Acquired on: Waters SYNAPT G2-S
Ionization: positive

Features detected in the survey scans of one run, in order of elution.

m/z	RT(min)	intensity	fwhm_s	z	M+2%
184.992	1.99	1.5e2	17	-	-
269.912	1.99	1.3e2	7	-	-
101.940	1.99	1.3e2	17	-	-
132.004	1.99	9.4e1	5	-	-
331.835	1.99	8.6e1	11	-	-
213.890	2.00	2.1e2	20	-	-
158.971	2.00	2.0e2	4	-	-
140.968	2.00	2.0e2	11	-	-
176.984	2.02	2.4e2	11	-	-
153.911	2.02	2.0e2	15	-	-
138.963	2.02	1.8e2	11	-	-
249.888	2.02	1.4e2	5	-	-
270.912	2.02	6.3e1	5	-	-
183.113	2.03	2.9e2	15	-	-
223.904	2.03	2.3e2	6	-	-
126.987	2.03	2.1e2	7	-	-
194.937	2.03	1.9e2	21	-	-
161.097	2.03	1.8e2	13	-	-
186.898	2.03	1.3e2	5	-	-
88.014	2.05	1.6e2	12	-	-
73.937	2.05	1.2e2	13	-	-
250.952	2.05	1.0e2	8	-	-
115.964	2.05	9.0e1	11	-	-
131.950	2.06	3.2e2	4	-	-
241.884	2.06	2.9e2	6	-	-
222.958	2.06	1.7e2	7	-	-
179.063	2.06	1.3e2	9	-	-
105.034	2.06	1.3e2	14	-	-
275.890	2.06	1.2e2	8	-	-
158.961	2.06	8.8e1	14	-	-
429.233	2.06	8.1e1	5	-	-
142.962	2.08	2.5e2	11	-	-
261.907	2.08	2.3e2	14	-	-
191.142	2.08	2.2e2	22	-	-
156.963	2.08	1.0e2	7	-	-
135.992	2.08	7.7e1	7	-	-
412.769	2.09	6.7e1	8	-	-
100.932	2.13	4.4e2	5	-	-
214.916	2.13	3.2e2	9	-	-
116.975	2.13	3.1e2	13	-	-
